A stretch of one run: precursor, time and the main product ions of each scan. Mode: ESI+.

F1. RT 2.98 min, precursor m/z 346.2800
strong (>30%): 75.0260 286.2191 304.2296
medium (5-30%): 89.0596 93.0366 117.0729 230.2110 287.2219
weak (<5%): 89.0416 133.0857 305.2323

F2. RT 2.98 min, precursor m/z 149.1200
strong (>30%): 59.0493 73.0647
medium (5-30%): 89.9398 104.0086 105.0330 121.0282 122.0190 130.9662 131.9297 132.0033
weak (<5%): 74.0678 84.9594 113.9401 113.9634

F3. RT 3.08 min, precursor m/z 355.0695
strong (>30%): 73.0467 161.0958 249.1845 285.0089
medium (5-30%): 91.0573 118.0772 176.1197 177.0556 177.0911 245.0858 266.9995 268.9788

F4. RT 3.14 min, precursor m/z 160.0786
strong (>30%): 113.9636 118.0317
medium (5-30%): 56.9425 72.9370 75.0260 92.0525 97.9687 127.9792 133.0645 136.0422 141.9584
weak (<5%): 74.0419

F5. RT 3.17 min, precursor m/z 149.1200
strong (>30%): 59.0493 73.0647
medium (5-30%): 89.9397 104.0085 105.0329 113.9401 121.0282 122.0191 130.9662 131.9297 132.0035
weak (<5%): 84.9597 113.9638

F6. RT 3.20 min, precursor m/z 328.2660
strong (>30%): 75.0260 98.9840
medium (5-30%): 93.0365 117.0727 246.8631 286.2191 304.2287
weak (<5%): 89.0415

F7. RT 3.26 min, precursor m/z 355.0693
strong (>30%): 73.0467 161.0959 177.0911 249.1846 285.0076
medium (5-30%): 91.0573 133.0289 236.9845 268.9779 282.9882 286.0104
weak (<5%): 90.0276 165.0534 238.9877

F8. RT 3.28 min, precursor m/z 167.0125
strong (>30%): 84.9595
medium (5-30%): 59.0493 73.0647 85.9451 105.9628 108.9612 124.9563 125.9863 126.9717 142.9665 149.0447
weak (<5%): 79.0541 105.0334 149.0237

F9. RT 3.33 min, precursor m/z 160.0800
strong (>30%): 75.0260 113.9635 118.0317
medium (5-30%): 56.9424 72.9370 74.0419 92.0525 97.9686 127.9791 133.0647 136.0424 141.9584

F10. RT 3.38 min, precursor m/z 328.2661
strong (>30%): 75.0260 98.9840
medium (5-30%): 93.0366 117.0729 286.2182 304.2301
weak (<5%): 89.0415

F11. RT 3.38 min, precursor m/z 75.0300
strong (>30%): 56.0496 56.9650 57.0336 63.9080

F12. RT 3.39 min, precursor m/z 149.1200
strong (>30%): 59.0493 73.0647
medium (5-30%): 89.9398 104.0086 105.0332 121.0282 122.0193 130.9663 131.9300 132.0034
weak (<5%): 74.0679 113.9636

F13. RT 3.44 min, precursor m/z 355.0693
strong (>30%): 73.0468 161.0959 177.0906 249.1847 285.0090
medium (5-30%): 75.0258 91.0572 113.9633 118.0774 140.8839 176.1195 208.8827 268.9790 355.0701

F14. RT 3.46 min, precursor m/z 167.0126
strong (>30%): 84.9596
medium (5-30%): 59.0493 73.0647 105.9628 108.9614 111.0204 124.9561 125.9860 126.9718 142.9666 149.0237 149.0446
weak (<5%): 85.9453 105.0335

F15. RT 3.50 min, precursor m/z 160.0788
strong (>30%): 113.9636 118.0317
medium (5-30%): 56.9424 72.9370 75.0260 92.0525 97.9686 127.9791 133.0647 136.0423 141.9585
weak (<5%): 74.0420

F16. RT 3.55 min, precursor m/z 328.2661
strong (>30%): 75.0260 98.9841
medium (5-30%): 89.0416 93.0364 117.0727 286.2199 304.2294

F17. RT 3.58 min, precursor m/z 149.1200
strong (>30%): 59.0494 73.0647
medium (5-30%): 89.9397 104.0085 105.0334 121.0284 130.9664 132.0035
weak (<5%): 113.9636 122.0193

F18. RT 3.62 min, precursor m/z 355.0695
strong (>30%): 73.0468 161.0958 177.0911 249.1846 268.9786 285.0081
medium (5-30%): 91.0577 162.9025 163.1692 174.1534 176.1196 191.2186 282.9921 327.2921

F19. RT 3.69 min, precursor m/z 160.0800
strong (>30%): 75.0260 92.0525 113.9636 118.0317
medium (5-30%): 56.9425 72.9371 74.0420 97.9687 127.9792 133.0647 136.0423 141.9584

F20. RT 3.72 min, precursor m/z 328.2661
strong (>30%): 75.0260 98.9841
medium (5-30%): 89.0414 93.0365 117.0728 286.2191 304.2304

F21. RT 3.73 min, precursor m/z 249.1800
strong (>30%): 113.9636 161.0959 163.9790
medium (5-30%): 114.0912 118.0775 122.9527 127.9792 140.9633 160.1246 162.0990 176.1196 207.9688
weak (<5%): 72.9370 184.9530

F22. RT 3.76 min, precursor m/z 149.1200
strong (>30%): 59.0493 73.0647
medium (5-30%): 89.9397 105.0328 121.0283 130.9663 132.0033
weak (<5%): 74.0680 96.0330

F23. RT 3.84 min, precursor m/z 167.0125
strong (>30%): 84.9596
medium (5-30%): 59.0493 73.0647 103.9553 105.0334 105.9628 108.9613 111.0206 124.9561 125.9863 126.9718 142.9667 149.0236 149.0448

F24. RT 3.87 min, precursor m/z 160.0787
strong (>30%): 75.0260 113.9636 118.0317
medium (5-30%): 56.9424 72.9371 74.0420 92.0525 97.9687 127.9791 133.0647 136.0422 141.9586

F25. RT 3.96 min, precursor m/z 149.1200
strong (>30%): 59.0493 73.0647
medium (5-30%): 89.9398 96.0328 105.0327 121.0282 130.9663 132.0033
weak (<5%): 104.0085 122.0191

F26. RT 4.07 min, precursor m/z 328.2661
strong (>30%): 75.0260 98.9840
medium (5-30%): 93.0366 117.0727 286.2193 304.2291

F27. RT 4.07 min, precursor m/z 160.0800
strong (>30%): 113.9635 118.0317
medium (5-30%): 56.9424 72.9370 74.0419 75.0260 92.0525 97.9686 127.9792 133.0645 136.0423 141.9584

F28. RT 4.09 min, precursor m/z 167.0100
strong (>30%): 73.0647 84.9596
medium (5-30%): 59.0493 85.9454 103.9553 105.0331 105.9628 108.9610 113.9405 124.9561 126.9719 142.9669 149.0237 149.0447

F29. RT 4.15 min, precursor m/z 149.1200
strong (>30%): 59.0493 73.0647
medium (5-30%): 89.9399 105.0329 121.0283 130.9663 132.0034
weak (<5%): 74.0680 104.0084 122.0191

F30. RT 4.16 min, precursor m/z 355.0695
strong (>30%): 73.0468 161.0959 249.1847 285.0098
medium (5-30%): 91.0572 176.1198 177.0910 252.8712 268.9791
weak (<5%): 170.0141

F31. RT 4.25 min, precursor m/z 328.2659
strong (>30%): 75.0260 98.9840
medium (5-30%): 93.0365 117.0729 286.2189 304.2294
weak (<5%): 89.0594 246.8620

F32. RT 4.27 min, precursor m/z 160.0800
strong (>30%): 75.0260 92.0525 113.9636 118.0317
medium (5-30%): 56.9425 72.9370 74.0419 97.9687 127.9790 133.0647 136.0423 141.9586

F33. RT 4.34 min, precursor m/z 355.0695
strong (>30%): 73.0467 161.0963 176.1191 177.0912 249.1843 285.0089
medium (5-30%): 87.9123 118.0779 121.0869 255.7139 268.9787

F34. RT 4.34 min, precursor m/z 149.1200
strong (>30%): 59.0493 73.0647
medium (5-30%): 89.9398 104.0087 105.0328 121.0282 130.9662 132.0034
weak (<5%): 74.0680 113.9636 122.0193

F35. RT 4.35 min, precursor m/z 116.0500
strong (>30%): 75.0260
medium (5-30%): 88.0756 89.0416 93.0365
weak (<5%): 70.0651

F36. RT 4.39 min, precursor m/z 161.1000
strong (>30%): 75.0260 84.9595 92.0524 113.9635 118.0317 133.0646
medium (5-30%): 72.9371 97.9687 98.9612 99.9690 101.0592 114.9655 117.9796 136.0423

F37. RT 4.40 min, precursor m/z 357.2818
strong (>30%): 161.0957 176.1194 177.0910 249.1841
medium (5-30%): 73.0466 118.0774 162.0991 177.1227 250.1871
weak (<5%): 160.1240 341.0914

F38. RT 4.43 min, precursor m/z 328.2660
strong (>30%): 75.0260 98.9840
medium (5-30%): 93.0366 117.0729 286.2194 304.2300

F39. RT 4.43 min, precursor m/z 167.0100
strong (>30%): 84.9595
medium (5-30%): 59.0493 73.0647 105.9628 108.9613 124.9561 125.9860 126.9717 142.9666 149.0236 149.0446
weak (<5%): 85.9453 107.0854 111.0204

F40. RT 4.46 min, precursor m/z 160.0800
strong (>30%): 113.9636 118.0317
medium (5-30%): 56.9424 72.9370 74.0419 75.0260 92.0525 97.9687 127.9791 133.0646 136.0423 141.9584

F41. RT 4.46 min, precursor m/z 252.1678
strong (>30%): 113.9636 120.0568 130.9662 149.0234
medium (5-30%): 59.0492 75.0259 101.0594 118.0314 121.0603 150.0269 154.9666 163.0754 193.9200 194.9408

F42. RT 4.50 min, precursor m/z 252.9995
strong (>30%): 113.9637 130.9663 154.9665
medium (5-30%): 72.9369 75.0261 101.0595 118.0315 120.0562 121.0599 129.0688 150.0269 193.9195 212.0359 230.0486

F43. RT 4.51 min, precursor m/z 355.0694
strong (>30%): 73.0467 161.0955 249.1840 285.0085
medium (5-30%): 75.0259 84.9546 122.9165 176.1199 177.0904 213.0606 268.9783

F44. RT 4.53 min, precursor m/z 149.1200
strong (>30%): 59.0493 73.0647
medium (5-30%): 84.9595 89.9397 104.0084 113.9402 121.0283 122.0190 130.9664 132.0034
weak (<5%): 105.0332

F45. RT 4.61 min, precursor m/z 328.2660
strong (>30%): 75.0260 98.9841
medium (5-30%): 93.0364 117.0730 286.2191

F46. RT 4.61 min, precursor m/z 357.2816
strong (>30%): 161.0958 176.1192 177.0907 249.1846
medium (5-30%): 73.0467 118.0774 160.1241 162.0991 178.0946 250.1884
weak (<5%): 87.0439 159.0806

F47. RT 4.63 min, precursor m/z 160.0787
strong (>30%): 113.9636 118.0317
medium (5-30%): 56.9424 72.9371 74.0419 75.0260 92.0525 97.9687 127.9792 133.0648 136.0422 141.9585

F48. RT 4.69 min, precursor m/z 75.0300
strong (>30%): 56.9650 75.0260
medium (5-30%): 56.0497 57.0337 62.9897

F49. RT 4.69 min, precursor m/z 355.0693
strong (>30%): 73.0467 161.0958 249.1841 285.0092
medium (5-30%): 91.0571 118.0773 176.1196 177.0911 245.1051 252.8732 268.9770
weak (<5%): 83.9974

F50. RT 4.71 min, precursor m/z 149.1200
strong (>30%): 59.0493 73.0647
medium (5-30%): 84.9596 89.9398 104.0085 105.0334 113.9402 121.0283 122.0193 130.9663 132.0035
weak (<5%): 74.0681

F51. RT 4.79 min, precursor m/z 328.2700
strong (>30%): 75.0260
medium (5-30%): 93.0367 98.9841 117.0727 286.2191 304.2301
weak (<5%): 89.0416

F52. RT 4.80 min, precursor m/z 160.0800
strong (>30%): 75.0260 113.9635 118.0317
medium (5-30%): 56.9424 72.9370 74.0419 92.0525 97.9686 127.9791 133.0646 136.0422 137.0596 141.9585

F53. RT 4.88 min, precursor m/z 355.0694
strong (>30%): 73.0467 161.0958 177.0910 249.1850 285.0089
medium (5-30%): 79.9858 91.0574 118.0780 170.8172 171.1250 176.1194 225.7876 249.1201 268.9786

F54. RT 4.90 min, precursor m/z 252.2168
strong (>30%): 113.9636 120.0571 130.9665 149.0231
medium (5-30%): 75.0261 105.0339 118.0318 121.0603 150.0266 151.0393 152.0471 154.9668 163.0757 193.9205

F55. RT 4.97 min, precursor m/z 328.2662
strong (>30%): 75.0260 98.9841
medium (5-30%): 89.0416 93.0365 117.0728 286.2188 304.2293
weak (<5%): 246.8621

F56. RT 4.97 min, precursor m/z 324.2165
strong (>30%): 133.0283 149.0233 223.9758 254.9945
medium (5-30%): 137.0594 165.0548 208.9899 214.8803 224.9800 239.0001 282.9890

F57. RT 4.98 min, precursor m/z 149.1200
strong (>30%): 59.0493 73.0647
medium (5-30%): 89.9398 105.0332 121.0283 130.9663 132.0035
weak (<5%): 74.0680 104.0085 113.9634 122.0193

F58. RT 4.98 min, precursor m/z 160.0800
strong (>30%): 75.0260 92.0525 113.9636 118.0317
medium (5-30%): 56.9425 72.9371 74.0420 97.9687 127.9792 133.0646 136.0424 141.9584

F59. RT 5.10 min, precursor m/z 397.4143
strong (>30%): 167.0698
medium (5-30%): 64.0143 186.2207 265.8855 313.1040 397.4137

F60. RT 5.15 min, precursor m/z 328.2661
strong (>30%): 75.0259 98.9840
medium (5-30%): 93.0365 117.0727 286.2189 304.2297

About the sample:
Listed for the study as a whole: Bacteria, Fungi
Mass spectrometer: Q Exactive Plus
This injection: extract: 50% methanol soak; method: reverse phase LC-MS/MS, Q Exactive Plus; material: wood shavings extract
Data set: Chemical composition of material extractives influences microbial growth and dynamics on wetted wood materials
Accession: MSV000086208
